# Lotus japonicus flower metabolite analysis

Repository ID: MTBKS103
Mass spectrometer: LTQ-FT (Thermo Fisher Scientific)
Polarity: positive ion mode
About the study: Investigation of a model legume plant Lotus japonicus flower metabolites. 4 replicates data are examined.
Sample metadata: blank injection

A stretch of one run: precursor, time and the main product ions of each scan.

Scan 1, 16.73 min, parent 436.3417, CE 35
149.0235 0.015, 278.9131 0.010, 390.9298 1.000, 391.9522 0.213

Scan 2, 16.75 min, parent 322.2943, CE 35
211.9869 0.036, 249.0827 0.036, 265.3296 0.058, 268.0964 1.000, 270.2158 0.041, 275.1439 0.190, 275.9909 0.061, 277.0993 0.100, 280.0787 0.269, 281.0645 0.346, 281.9589 0.187, 287.1914 0.106, 298.2188 0.047, 299.0598 0.038, 303.0501 0.217, 304.2249 0.132, 305.0863 0.163, 306.0950 0.063

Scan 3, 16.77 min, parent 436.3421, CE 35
149.0188 0.017, 390.9302 1.000, 391.9566 0.229

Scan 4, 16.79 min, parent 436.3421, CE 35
149.0681 0.014, 278.9841 0.011, 390.9703 1.000, 391.9712 0.201

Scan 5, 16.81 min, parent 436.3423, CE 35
149.1702 0.019, 278.9211 0.017, 390.9763 1.000, 392.0426 0.236

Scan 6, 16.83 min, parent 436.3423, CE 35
149.0797 0.012, 260.7817 0.011, 278.9243 0.015, 390.9041 1.000, 391.9554 0.216, 392.8510 0.012

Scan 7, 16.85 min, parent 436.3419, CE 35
149.0306 0.015, 278.9207 0.012, 390.9006 1.000, 391.9195 0.250

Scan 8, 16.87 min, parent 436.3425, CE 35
149.0367 0.015, 390.9493 1.000, 391.9807 0.217, 393.0279 0.011

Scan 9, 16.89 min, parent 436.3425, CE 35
149.1464 0.012, 279.0588 0.015, 390.9356 1.000, 391.9710 0.220

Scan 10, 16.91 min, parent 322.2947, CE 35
149.0626 0.065, 233.2301 0.036, 249.1136 0.034, 250.3159 0.038, 268.1332 1.000, 269.2169 0.078, 275.0501 0.136, 275.8789 0.133, 277.0060 0.119, 279.8430 0.258, 280.8199 0.334, 281.9867 0.117, 287.0322 0.046, 290.2091 0.032, 297.7226 0.067, 303.2495 0.108, 304.0804 0.078, 305.0748 0.108

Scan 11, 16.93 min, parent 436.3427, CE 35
278.8601 0.012, 390.9956 1.000, 392.0049 0.226

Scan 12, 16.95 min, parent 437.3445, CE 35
279.0540 0.012, 390.9162 1.000, 391.9924 0.194

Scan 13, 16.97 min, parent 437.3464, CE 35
149.0653 0.015, 390.9600 1.000, 391.9612 0.228

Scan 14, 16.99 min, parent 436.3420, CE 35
148.9276 0.014, 278.8965 0.011, 390.9329 1.000, 391.9756 0.235

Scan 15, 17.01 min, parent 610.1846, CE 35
221.1632 0.072, 222.1400 0.016, 248.8238 0.015, 251.1911 0.033, 267.0076 0.264, 267.9394 0.044, 281.0944 0.114, 285.1080 0.035, 286.0108 0.015, 355.0366 1.000, 356.0768 0.252, 370.9832 0.066, 372.0025 0.022, 414.9489 0.019, 564.7323 0.013, 574.7388 0.026, 576.9052 0.032, 591.0099 0.016

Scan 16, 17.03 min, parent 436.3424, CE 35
149.0605 0.013, 390.9702 1.000, 392.0674 0.209

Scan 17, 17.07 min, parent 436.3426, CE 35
260.8444 0.012, 278.9994 0.014, 390.9865 1.000, 392.0003 0.245

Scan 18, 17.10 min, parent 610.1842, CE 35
221.1469 0.096, 249.9976 0.021, 251.1587 0.041, 266.9814 0.292, 268.0339 0.050, 281.1292 0.078, 282.1151 0.064, 284.8277 0.040, 298.7402 0.038, 354.9931 1.000, 356.1190 0.343, 370.9361 0.073, 372.0215 0.021, 414.8608 0.041, 415.8975 0.023, 562.8734 0.033, 576.6195 0.040, 577.7179 0.026

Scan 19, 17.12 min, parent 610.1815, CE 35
221.0973 0.042, 251.0927 0.015, 267.0802 0.171, 268.0235 0.036, 281.2471 0.072, 281.9157 0.016, 285.0121 0.027, 354.9716 1.000, 355.9642 0.180, 370.8854 0.046, 400.9812 0.012, 415.0103 0.010, 576.8381 0.013, 577.6753 0.029

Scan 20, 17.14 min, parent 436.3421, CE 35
148.9654 0.012, 278.9605 0.015, 390.9392 1.000, 392.0069 0.185

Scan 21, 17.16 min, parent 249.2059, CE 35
100.9884 0.062, 114.9898 0.345, 116.0219 0.033, 116.9872 0.122, 118.0140 0.014, 133.0481 0.017, 172.9814 1.000, 174.0524 0.130, 174.9691 0.059, 191.1573 0.015, 204.9179 0.022, 209.0381 0.017, 231.0605 0.050, 232.1019 0.015, 233.1730 0.013

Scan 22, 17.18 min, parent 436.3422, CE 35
149.0837 0.016, 278.9925 0.018, 390.9748 1.000, 392.0385 0.233

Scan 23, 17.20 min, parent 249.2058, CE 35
100.9783 0.063, 115.0391 0.319, 116.0511 0.027, 117.0723 0.126, 133.1763 0.017, 173.0066 1.000, 174.0454 0.121, 175.0104 0.085, 205.0263 0.016, 209.0089 0.010, 230.9180 0.052, 231.9619 0.012, 233.0586 0.011

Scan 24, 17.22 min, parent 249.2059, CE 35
101.0860 0.060, 114.9826 0.344, 116.1062 0.037, 117.0751 0.130, 132.9833 0.018, 172.9584 1.000, 174.0354 0.108, 175.0141 0.067, 191.1190 0.010, 205.0218 0.025, 209.0133 0.013, 230.9305 0.061, 232.0477 0.014

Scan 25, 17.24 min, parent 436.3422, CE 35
149.1564 0.015, 278.8205 0.010, 390.9672 1.000, 391.9940 0.263

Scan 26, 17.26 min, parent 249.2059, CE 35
101.0229 0.055, 115.0514 0.373, 116.0828 0.032, 117.0828 0.119, 132.9350 0.018, 173.0006 1.000, 174.0356 0.129, 175.0174 0.089, 176.1084 0.013, 190.9172 0.011, 204.9520 0.023, 208.8974 0.013, 230.8831 0.072, 231.9127 0.011, 233.0054 0.014

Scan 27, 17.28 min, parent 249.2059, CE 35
100.9677 0.057, 114.9323 0.343, 116.1368 0.043, 117.0228 0.145, 133.0118 0.013, 159.1940 0.011, 173.0290 1.000, 174.0625 0.105, 175.0006 0.063, 205.0756 0.023, 230.9515 0.047

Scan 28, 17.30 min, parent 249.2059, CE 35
100.9786 0.066, 114.9668 0.320, 116.1461 0.036, 116.9647 0.124, 118.0550 0.011, 133.1152 0.016, 172.9960 1.000, 174.0183 0.101, 175.0389 0.059, 191.0961 0.011, 205.1545 0.017, 208.9442 0.014, 231.0696 0.052

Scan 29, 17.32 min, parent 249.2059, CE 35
100.9848 0.069, 114.9369 0.338, 116.9970 0.146, 132.9253 0.020, 134.9738 0.015, 173.0019 1.000, 174.0605 0.126, 174.9868 0.092, 191.2091 0.019, 204.9097 0.034, 208.9592 0.018, 230.9217 0.052, 232.9762 0.012

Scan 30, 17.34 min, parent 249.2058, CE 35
101.0204 0.061, 114.9858 0.309, 115.9641 0.036, 116.9675 0.121, 118.1485 0.013, 133.0542 0.022, 172.9702 1.000, 174.0190 0.085, 174.9963 0.076, 191.0184 0.018, 209.0804 0.016, 231.0780 0.042, 233.1427 0.018

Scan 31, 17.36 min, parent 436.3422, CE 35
149.1251 0.013, 390.9555 1.000, 392.0657 0.199

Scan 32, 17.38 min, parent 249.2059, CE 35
101.0981 0.058, 101.9810 0.013, 115.0862 0.328, 116.0422 0.028, 116.9886 0.137, 133.0529 0.016, 159.1717 0.012, 172.9897 1.000, 173.9508 0.150, 174.9201 0.096, 191.1259 0.010, 205.0452 0.019, 230.9600 0.058

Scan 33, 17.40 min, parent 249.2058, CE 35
101.0717 0.066, 114.9455 0.302, 116.0938 0.023, 117.0729 0.126, 135.1298 0.011, 172.9319 1.000, 173.9314 0.114, 174.9455 0.068, 191.0786 0.011, 205.0796 0.021, 208.9676 0.010, 231.0947 0.042

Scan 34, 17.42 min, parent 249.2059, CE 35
101.0379 0.067, 115.0554 0.337, 115.9911 0.030, 117.0338 0.125, 135.1793 0.011, 172.9530 1.000, 174.0738 0.109, 175.0695 0.088, 191.0188 0.015, 205.1056 0.014, 208.9432 0.012, 231.0213 0.055

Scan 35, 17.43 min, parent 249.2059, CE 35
101.0174 0.063, 114.9770 0.318, 117.0259 0.132, 118.0994 0.011, 132.9701 0.013, 159.0418 0.012, 172.9917 1.000, 174.0418 0.116, 174.9956 0.067, 191.1745 0.012, 205.0988 0.019, 231.0500 0.040

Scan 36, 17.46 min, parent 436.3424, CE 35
149.0728 0.012, 279.0109 0.011, 390.9367 1.000, 391.9652 0.242

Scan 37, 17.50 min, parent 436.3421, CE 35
149.0514 0.016, 260.7966 0.014, 278.9902 0.013, 390.9412 1.000, 392.0039 0.247, 393.0703 0.015

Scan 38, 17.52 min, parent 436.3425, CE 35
149.1158 0.016, 279.0394 0.012, 390.9277 1.000, 391.9396 0.236

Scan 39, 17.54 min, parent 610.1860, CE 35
221.1120 0.040, 264.9933 0.019, 267.0211 0.213, 268.0651 0.036, 281.1753 0.108, 282.1919 0.023, 284.9382 0.040, 298.8288 0.016, 354.9362 1.000, 356.0338 0.237, 370.9907 0.047, 371.9989 0.013, 401.2363 0.011, 415.0601 0.046, 474.7779 0.017, 563.6523 0.012, 576.9736 0.030, 592.8281 0.017

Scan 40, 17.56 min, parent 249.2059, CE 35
100.9840 0.078, 114.9991 0.331, 116.1398 0.029, 117.0884 0.115, 118.1113 0.011, 133.0196 0.013, 172.9948 1.000, 174.0192 0.111, 175.0031 0.063, 191.1484 0.014, 205.0267 0.018, 208.9960 0.012, 230.9564 0.044, 233.0341 0.014

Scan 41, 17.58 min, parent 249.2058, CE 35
97.0153 0.011, 100.9258 0.062, 114.9069 0.318, 115.9772 0.038, 117.0422 0.136, 132.9390 0.015, 173.0461 1.000, 174.0469 0.112, 175.0213 0.068, 191.0948 0.016, 205.0202 0.017, 208.8804 0.018, 230.9479 0.044, 232.0892 0.014, 233.0801 0.013

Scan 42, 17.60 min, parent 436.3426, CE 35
149.0334 0.012, 279.0142 0.013, 390.9585 1.000, 391.9619 0.222

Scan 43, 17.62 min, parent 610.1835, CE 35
221.2034 0.034, 251.0694 0.025, 267.0078 0.212, 268.0628 0.046, 268.9785 0.017, 281.1444 0.075, 282.0733 0.029, 284.9042 0.053, 286.0132 0.022, 355.0098 1.000, 356.1302 0.242, 370.8743 0.038, 372.1102 0.015, 415.0057 0.016, 489.1429 0.013, 576.8566 0.022, 590.7026 0.014, 591.9984 0.012

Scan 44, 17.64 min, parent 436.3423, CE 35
149.0190 0.018, 260.9327 0.015, 390.9873 1.000, 392.0073 0.223

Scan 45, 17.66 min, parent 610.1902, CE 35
221.2113 0.039, 249.2090 0.025, 250.9212 0.016, 267.0363 0.235, 268.1149 0.048, 281.1051 0.113, 282.0424 0.024, 284.9346 0.020, 298.9075 0.028, 355.0869 1.000, 356.0362 0.244, 370.8934 0.027, 371.8006 0.017, 400.9628 0.021, 415.0557 0.038, 488.8863 0.019, 576.1799 0.013, 592.2550 0.013

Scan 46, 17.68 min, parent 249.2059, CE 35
101.0078 0.069, 114.9769 0.319, 116.1139 0.025, 117.0105 0.128, 132.9697 0.016, 173.0227 1.000, 174.0194 0.100, 174.9955 0.077, 205.0049 0.020, 209.1142 0.012, 230.9341 0.044, 232.2306 0.014

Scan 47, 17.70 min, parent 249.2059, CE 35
101.0947 0.067, 115.0289 0.327, 115.9796 0.018, 117.0891 0.135, 132.9430 0.018, 173.0261 1.000, 174.0544 0.095, 175.0613 0.062, 190.9818 0.015, 205.0286 0.012, 208.9736 0.013, 230.8693 0.056

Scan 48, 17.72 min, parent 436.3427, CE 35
149.0547 0.014, 279.0011 0.011, 390.9363 1.000, 392.0344 0.246

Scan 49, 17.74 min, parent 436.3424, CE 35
149.1092 0.028, 278.8882 0.025, 390.9461 1.000, 391.9442 0.069

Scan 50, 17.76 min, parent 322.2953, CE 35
148.9972 0.036, 212.1397 0.050, 225.2562 0.057, 250.2353 0.035, 268.1668 1.000, 275.0621 0.175, 276.1047 0.110, 276.9705 0.178, 277.9747 0.041, 279.2867 0.042, 279.9648 0.143, 280.9788 0.340, 281.9937 0.189, 285.3130 0.036, 293.9905 0.035, 302.9396 0.152, 304.2011 0.128, 305.1030 0.165

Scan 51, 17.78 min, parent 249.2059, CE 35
101.0217 0.072, 114.9501 0.329, 115.9842 0.027, 116.9430 0.129, 132.9871 0.018, 172.9892 1.000, 173.9936 0.111, 174.9957 0.068, 205.1349 0.024, 208.8909 0.012, 230.9144 0.063, 231.8895 0.011, 232.9725 0.015

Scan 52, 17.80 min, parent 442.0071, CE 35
226.9455 0.221, 294.0906 0.369, 326.9511 0.232, 347.1692 0.260, 372.8838 0.227, 386.0583 0.284, 394.8788 0.925, 396.4281 0.411, 399.7267 0.389, 401.0077 0.478, 405.0403 0.235, 413.9503 0.155, 422.2590 0.348, 423.2700 0.228, 424.2631 0.165, 425.1573 1.000, 425.9547 0.173, 428.0124 0.349

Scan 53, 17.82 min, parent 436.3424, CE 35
148.9577 0.028, 260.8863 0.014, 279.0779 0.017, 390.9194 1.000, 392.1160 0.065

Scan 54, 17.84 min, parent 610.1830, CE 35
221.2580 0.062, 267.0338 0.251, 267.9810 0.052, 268.9259 0.023, 281.1304 0.157, 282.0309 0.026, 284.8325 0.024, 355.0326 1.000, 356.0237 0.251, 371.2423 0.043, 415.2249 0.020, 415.9915 0.023, 489.3209 0.013, 562.7637 0.013, 563.9016 0.020, 564.8165 0.018, 576.8468 0.029, 592.7372 0.018

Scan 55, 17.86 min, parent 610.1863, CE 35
221.2051 0.079, 251.0517 0.023, 265.1684 0.016, 266.9866 0.238, 268.1027 0.052, 281.0108 0.115, 282.2575 0.031, 285.0038 0.058, 298.7459 0.016, 355.0004 1.000, 355.9973 0.194, 370.9546 0.042, 371.9886 0.018, 517.1066 0.012, 563.9203 0.013, 568.7051 0.016, 590.6716 0.013, 592.1484 0.014

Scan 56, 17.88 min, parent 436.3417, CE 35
149.1259 0.015, 390.9792 1.000, 392.0054 0.230, 393.0030 0.011

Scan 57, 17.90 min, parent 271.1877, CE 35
127.0098 0.077, 209.1883 0.059, 213.0180 0.099, 224.0146 0.249, 225.0023 0.413, 227.0480 0.114, 228.9021 0.785, 229.9983 0.439, 230.9776 1.000, 235.1006 0.125, 243.1277 0.092, 247.9131 0.082, 248.9469 0.108, 252.2111 0.180, 253.0954 0.774, 253.9583 0.152, 255.0398 0.099, 271.1895 0.062

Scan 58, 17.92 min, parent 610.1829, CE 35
221.1064 0.069, 251.0407 0.024, 267.0191 0.223, 268.0485 0.052, 281.0850 0.138, 282.1927 0.024, 285.0039 0.054, 286.0580 0.015, 354.9820 1.000, 356.0623 0.202, 370.9754 0.030, 372.0751 0.033, 472.9793 0.014, 547.3256 0.013, 562.7174 0.036, 565.1210 0.014, 576.9664 0.033, 590.9633 0.019

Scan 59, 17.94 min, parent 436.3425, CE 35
149.1797 0.020, 279.0362 0.011, 390.9153 1.000, 391.9656 0.229, 392.9740 0.010

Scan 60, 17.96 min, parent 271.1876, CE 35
127.0167 0.043, 135.0911 0.050, 193.0026 0.058, 197.1474 0.053, 210.9507 0.093, 223.8827 0.091, 225.0820 0.290, 225.9540 0.148, 227.1467 0.100, 229.0784 0.392, 230.0079 0.286, 230.8864 1.000, 235.0531 0.055, 246.9188 0.081, 248.1368 0.112, 253.1880 0.377, 254.1235 0.104, 255.0844 0.153

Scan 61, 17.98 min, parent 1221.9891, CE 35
666.0447 0.050, 765.9838 0.067, 777.9543 0.123, 865.8777 0.096, 871.0271 0.037, 877.9442 0.295, 879.0607 0.087, 889.9021 0.155, 891.2009 0.036, 958.0176 0.041, 977.8647 0.324, 979.1365 0.104, 989.9558 0.521, 991.1354 0.142, 1070.0149 0.041, 1090.0471 1.000, 1090.9427 0.203, 1091.8395 0.051

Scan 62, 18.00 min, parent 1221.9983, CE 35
645.9406 0.044, 665.8830 0.047, 666.6514 0.046, 767.0211 0.046, 777.9622 0.138, 857.9641 0.042, 866.0402 0.085, 877.9318 0.437, 878.9240 0.043, 890.0250 0.224, 977.8792 0.281, 978.9390 0.088, 990.0115 0.525, 990.9427 0.122, 1070.3632 0.049, 1089.9780 1.000, 1090.9604 0.301, 1091.8123 0.044

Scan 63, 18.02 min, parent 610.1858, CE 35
221.1257 0.031, 265.1056 0.037, 266.9246 0.245, 267.9709 0.059, 269.0550 0.015, 281.1259 0.133, 282.1441 0.023, 284.9863 0.048, 355.0256 1.000, 356.0399 0.247, 370.7792 0.021, 371.7413 0.015, 401.3383 0.029, 415.0399 0.037, 488.8447 0.031, 564.1730 0.027, 565.0916 0.014, 576.8167 0.018

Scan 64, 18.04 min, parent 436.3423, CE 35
149.0469 0.016, 390.9120 1.000, 391.9662 0.202

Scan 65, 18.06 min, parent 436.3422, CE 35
149.0753 0.017, 390.9057 1.000, 391.9900 0.220

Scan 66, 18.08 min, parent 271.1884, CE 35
135.0323 0.069, 147.0702 0.078, 184.1102 0.058, 210.8264 0.063, 225.0522 0.299, 227.1477 0.058, 229.0645 0.362, 229.9935 0.521, 230.8649 1.000, 235.0749 0.088, 242.9510 0.068, 247.2307 0.073, 248.1551 0.064, 248.8493 0.083, 251.9187 0.211, 253.0555 0.486, 253.9698 0.093, 255.0872 0.079

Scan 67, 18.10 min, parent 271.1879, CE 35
127.0326 0.097, 147.1371 0.071, 198.9880 0.063, 217.2311 0.080, 225.1411 0.644, 226.0535 0.171, 227.0033 0.075, 228.9908 0.608, 229.8768 0.332, 230.9467 1.000, 235.2117 0.114, 239.2033 0.082, 242.0372 0.074, 243.0919 0.142, 251.9659 0.164, 253.0042 0.615, 253.7609 0.144, 255.1755 0.114

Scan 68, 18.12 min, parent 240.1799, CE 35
88.9360 0.013, 133.0501 0.042, 195.0976 1.000, 196.1888 0.055, 223.1684 0.016

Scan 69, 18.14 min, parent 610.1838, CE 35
221.1084 0.031, 223.1116 0.012, 251.8292 0.018, 267.0508 0.278, 268.0272 0.054, 281.0159 0.126, 282.0182 0.015, 284.9456 0.057, 355.0709 1.000, 356.0139 0.222, 370.9301 0.070, 371.9122 0.021, 415.0500 0.022, 564.1888 0.014, 564.9330 0.040, 577.0916 0.071, 581.6057 0.019, 590.4699 0.019

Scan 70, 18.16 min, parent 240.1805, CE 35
133.0665 0.019, 195.0812 1.000, 196.1875 0.050

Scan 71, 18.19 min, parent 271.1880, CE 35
122.9870 0.085, 126.9498 0.093, 140.0456 0.040, 147.1724 0.047, 162.8604 0.067, 167.0480 0.054, 223.8938 0.074, 225.1312 0.301, 226.2754 0.112, 228.9552 0.422, 229.8354 0.174, 230.8628 1.000, 243.1114 0.146, 246.7416 0.101, 252.2469 0.241, 253.1064 0.711, 253.9900 0.122, 254.9486 0.175

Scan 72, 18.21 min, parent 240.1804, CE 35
133.0703 0.013, 195.1169 1.000, 196.1115 0.071

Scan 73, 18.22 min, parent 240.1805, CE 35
195.0972 1.000, 196.0668 0.067

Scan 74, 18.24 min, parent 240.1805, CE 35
133.0716 0.011, 195.1445 1.000, 196.1331 0.064
